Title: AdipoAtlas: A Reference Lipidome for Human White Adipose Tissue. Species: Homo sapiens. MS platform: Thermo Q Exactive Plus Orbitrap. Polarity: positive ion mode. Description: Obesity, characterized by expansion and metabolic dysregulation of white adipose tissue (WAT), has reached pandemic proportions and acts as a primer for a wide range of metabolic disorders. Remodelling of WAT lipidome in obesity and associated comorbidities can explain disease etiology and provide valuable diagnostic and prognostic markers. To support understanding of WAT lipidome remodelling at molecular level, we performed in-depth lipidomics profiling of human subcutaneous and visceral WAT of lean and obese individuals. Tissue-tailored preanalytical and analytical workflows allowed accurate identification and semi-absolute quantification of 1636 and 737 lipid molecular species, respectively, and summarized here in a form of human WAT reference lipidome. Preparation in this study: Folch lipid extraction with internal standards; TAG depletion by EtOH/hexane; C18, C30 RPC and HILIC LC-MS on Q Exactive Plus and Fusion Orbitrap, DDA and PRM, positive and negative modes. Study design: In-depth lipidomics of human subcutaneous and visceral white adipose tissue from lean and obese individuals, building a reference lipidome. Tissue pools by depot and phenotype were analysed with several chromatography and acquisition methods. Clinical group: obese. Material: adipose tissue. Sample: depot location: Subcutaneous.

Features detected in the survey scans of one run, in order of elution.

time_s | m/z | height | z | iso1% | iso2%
844 | 232.120 | 6.3e5 | - | - | -
844 | 170.129 | 6.2e5 | - | - | -
844 | 261.146 | 6.2e5 | - | - | -
844 | 209.140 | 6.1e5 | - | - | -
844 | 246.146 | 6.1e5 | - | - | -
844 | 297.157 | 6.1e5 | - | - | -
844 | 207.135 | 5.9e5 | - | - | -
844 | 224.151 | 5.8e5 | - | - | -
844 | 180.088 | 5.8e5 | - | - | -
844 | 299.173 | 5.7e5 | - | - | -
844 | 236.151 | 5.6e5 | - | - | -
844 | 274.178 | 5.5e5 | - | - | -
844 | 191.104 | 5.5e5 | - | - | -
844 | 226.130 | 5.5e5 | - | - | -
844 | 268.131 | 5.4e5 | - | - | -
844 | 193.120 | 5.3e5 | - | - | -
844 | 244.156 | 5.2e5 | - | - | -
844 | 208.108 | 5.2e5 | - | - | -
844 | 274.141 | 5.2e5 | - | - | -
844 | 269.151 | 5.2e5 | - | - | -
844 | 236.114 | 5.2e5 | - | - | -
844 | 250.130 | 5.2e5 | - | - | -
844 | 158.129 | 5.1e5 | - | - | -
844 | 182.104 | 5.1e5 | - | - | -
844 | 245.115 | 5.1e5 | - | - | -
844 | 172.108 | 5.0e5 | - | - | -
844 | 196.108 | 5.0e5 | - | - | -
844 | 242.140 | 5.0e5 | - | - | -
844 | 221.115 | 4.9e5 | - | - | -
844 | 222.171 | 4.9e5 | - | - | -
844 | 201.135 | 4.8e5 | - | - | -
844 | 311.173 | 4.7e5 | - | - | -
844 | 313.189 | 4.7e5 | - | - | -
844 | 259.130 | 4.7e5 | - | - | -
844 | 222.099 | 4.6e5 | - | - | -
844 | 288.157 | 4.5e5 | - | - | -
844 | 263.162 | 4.5e5 | - | - | -
844 | 282.146 | 4.5e5 | - | - | -
844 | 157.097 | 4.5e5 | - | - | -
845 | 202.975 | 6.6e5 | - | - | -
